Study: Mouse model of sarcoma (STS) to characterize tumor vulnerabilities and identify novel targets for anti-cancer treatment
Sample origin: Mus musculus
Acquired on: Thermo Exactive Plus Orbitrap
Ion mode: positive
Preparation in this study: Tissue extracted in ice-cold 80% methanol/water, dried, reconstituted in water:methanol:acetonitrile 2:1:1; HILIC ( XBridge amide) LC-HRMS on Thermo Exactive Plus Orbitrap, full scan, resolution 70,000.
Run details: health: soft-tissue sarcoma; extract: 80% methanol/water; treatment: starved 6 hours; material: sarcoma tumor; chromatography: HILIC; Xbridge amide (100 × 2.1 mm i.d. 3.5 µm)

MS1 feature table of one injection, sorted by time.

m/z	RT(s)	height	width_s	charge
90.065	308	2.7e4	24	-
755.540	308	2.4e4	30	-
197.165	309	3.1e5	10	1
227.175	309	7.2e4	10	-
144.150	309	2.3e4	7	-
496.180	309	2.3e4	11	-
817.592	311	2.5e4	34	-
441.333	311	2.2e4	11	-
221.170	312	3.0e4	10	-
114.066	314	4.5e5	8	-
775.547	314	4.3e4	46	-
767.541	314	4.3e4	49	-
81.289	314	2.5e4	14	-
758.640	315	2.1e5	45	1
758.625	315	2.0e5	49	1
87.175	315	1.5e5	15	-
758.661	315	8.1e4	45	-
169.134	315	7.9e4	18	-
87.287	315	6.6e4	15	-
469.445	315	5.1e4	39	-
816.591	315	3.9e4	48	-
200.176	316	2.4e4	7	-
74.096	318	1.6e5	7	-
137.055	318	2.2e4	4	-
156.150	319	8.2e4	11	-
119.035	319	3.2e4	22	-
342.337	319	2.4e4	15	-
156.042	319	2.2e4	6	-
559.150	319	2.2e4	10	-
88.076	320	4.0e5	12	-
114.091	320	2.6e5	29	-
138.043	320	1.7e5	21	-
125.000	320	1.5e5	66	-
468.441	320	1.4e5	42	-
537.169	320	8.8e4	22	-
189.641	320	7.7e4	46	-
280.155	320	7.3e4	22	1
192.160	320	4.8e4	25	-
178.036	320	3.5e4	119	-
758.496	322	1.7e5	43	-
291.070	322	1.4e5	28	1
820.584	325	1.4e5	48	1
96.922	325	3.5e4	8	-
81.289	325	3.4e4	6	-
110.035	325	2.7e4	21	-
87.398	325	2.6e4	8	-
457.277	325	2.2e4	10	-
87.175	326	3.0e5	8	-
84.508	326	1.6e5	29	-
137.042	326	9.1e4	24	-
818.606	326	9.0e4	51	1
774.543	326	8.7e4	43	-
766.534	326	7.4e4	98	-
759.500	326	6.6e4	24	-
307.044	326	3.8e4	25	-
81.506	326	3.7e4	14	-
189.892	326	3.4e4	46	-
89.618	326	2.9e4	23	-
80.948	326	2.8e4	11	-
769.558	326	2.7e4	37	2
734.615	326	2.7e4	31	-
760.648	326	2.7e4	29	-
538.173	326	2.7e4	15	-
141.139	327	1.8e5	6	-
759.664	329	2.9e4	27	-
114.066	330	4.7e5	18	-
123.055	330	1.9e5	10	-
74.096	330	1.8e5	77	-
229.144	330	5.3e4	269	-
144.150	330	3.0e4	13	-
578.375	330	2.2e4	13	-
780.551	332	3.3e5	64	1
304.212	332	2.0e5	22	1
796.525	332	1.1e5	62	-
793.592	332	1.1e5	64	-
716.523	332	6.6e4	39	1
144.982	332	4.3e4	10	-
81.289	332	3.2e4	7	-
87.398	332	2.7e4	7	-
146.980	332	2.5e4	7	-
433.782	332	2.4e4	8	-
742.538	333	6.2e4	44	1
766.574	334	2.9e5	48	-
87.287	334	1.3e5	15	-
138.043	334	1.2e5	10	-
283.149	334	2.3e4	79	-
140.002	336	1.0e5	52	-
776.556	336	3.1e4	25	1
434.032	336	2.4e4	14	-
139.050	337	4.5e5	13	1
85.028	337	2.2e4	21	-
268.104	339	8.4e4	24	1
797.527	339	5.1e4	59	-
784.644	339	4.2e4	37	1
788.596	339	3.1e4	47	-
578.039	339	2.4e4	17	-
767.577	340	1.5e5	47	-
351.100	340	3.6e4	66	-
398.762	340	2.8e4	20	-
279.094	340	2.3e4	56	-
